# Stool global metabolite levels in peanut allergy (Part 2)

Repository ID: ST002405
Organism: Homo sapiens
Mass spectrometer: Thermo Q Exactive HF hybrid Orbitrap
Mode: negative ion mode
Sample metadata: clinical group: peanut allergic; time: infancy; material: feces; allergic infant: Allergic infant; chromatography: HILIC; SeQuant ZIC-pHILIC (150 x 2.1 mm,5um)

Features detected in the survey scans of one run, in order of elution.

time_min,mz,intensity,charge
15.34,174.4765,5.7e4,-
15.34,93.0001,4.0e4,-
15.36,218.9884,7.4e4,-
15.36,89.0386,5.7e4,-
15.36,235.1699,5.5e4,-
15.36,175.5744,5.3e4,-
15.36,129.0550,5.0e4,-
15.36,91.0387,4.4e4,-
15.36,111.0192,4.2e4,-
15.38,157.1229,1.6e5,-
15.38,131.0344,1.2e5,-
15.38,101.0598,7.2e4,-
15.38,117.0548,6.6e4,-
15.38,113.0236,5.3e4,-
15.38,165.0553,4.9e4,-
15.38,94.9632,4.5e4,-
15.38,111.0079,4.2e4,-
15.40,89.0085,5.4e4,-
15.40,102.0551,4.7e4,-
15.40,190.9725,4.7e4,-
15.40,142.0504,4.2e4,-
15.42,89.0388,5.4e4,-
15.42,105.9350,4.9e4,-
15.44,101.0234,8.2e4,-
15.44,90.0267,7.4e4,-
15.46,115.0392,4.5e4,-
15.48,175.0673,1.0e5,-
15.48,123.9012,4.9e4,-
15.50,145.0500,5.4e4,-
15.52,73.0284,2.8e5,-
15.52,89.0078,4.3e4,-
15.52,75.0076,4.3e4,-
15.54,115.0756,9.8e4,-
15.64,101.0234,9.3e4,-
15.64,89.0385,5.0e4,-
15.68,91.0390,4.7e4,-
15.72,117.0549,5.6e4,-
15.72,129.0551,4.6e4,-
15.75,121.0287,1.6e5,-
15.75,600.2146,9.6e4,2
15.75,111.0192,3.9e4,-
15.77,89.0386,5.2e4,-
15.77,123.9013,4.4e4,-
15.86,123.9013,3.9e4,-
15.88,89.0079,4.5e4,-
15.90,625.1868,4.7e4,1
15.94,92.0206,5.6e4,-
15.97,96.9687,2.4e5,-
16.01,89.0084,4.9e4,-
16.01,145.0501,4.3e4,-
16.03,115.0756,8.2e4,-
16.05,105.9351,4.4e4,-
16.11,95.9791,7.2e4,-
16.13,89.0085,5.0e4,-
16.13,103.0391,4.4e4,-
16.24,115.0756,9.9e4,-
16.24,103.0392,6.0e4,-
16.26,89.0384,4.9e4,-
16.28,85.0284,7.4e4,-
16.30,89.0080,4.9e4,-
16.33,101.0598,6.3e4,-
16.35,117.0549,5.1e4,-
16.37,129.0550,4.0e4,1
16.43,201.1353,6.5e4,1
16.45,89.0388,4.7e4,-
16.52,89.0086,4.6e4,-
16.56,122.9668,1.6e5,-
16.56,115.0756,7.9e4,1
16.56,117.0549,4.8e4,-
16.58,328.8792,5.9e4,-
16.60,89.0382,4.4e4,-
16.67,92.0206,5.0e4,-
16.67,235.9041,4.6e4,-
16.73,89.0384,4.9e4,-
16.73,129.0550,4.4e4,-
16.75,394.8507,4.4e4,-
16.79,288.8866,7.5e4,-
16.82,103.0391,4.6e4,-
16.84,117.0185,2.1e5,-
16.84,147.0293,1.8e5,-
16.84,163.0607,7.5e4,-
16.86,89.0084,5.0e4,-
16.88,94.9628,4.2e4,-
16.90,115.0756,1.0e5,-
16.92,101.0598,6.6e4,-
16.92,117.0549,4.9e4,-
16.95,171.1385,4.6e4,-
16.95,255.9006,4.4e4,-
16.97,103.0392,4.1e4,-
16.99,89.0382,4.3e4,-
17.03,597.0982,1.6e5,-
17.05,94.9919,4.0e4,-
17.10,117.0548,4.6e4,-
17.12,101.0598,6.6e4,-
17.12,89.0389,4.2e4,-
17.20,92.0206,5.5e4,-
17.22,103.0392,4.1e4,-
17.27,249.1454,1.4e5,1
17.29,94.9628,4.0e4,-
17.31,117.0549,4.1e4,-
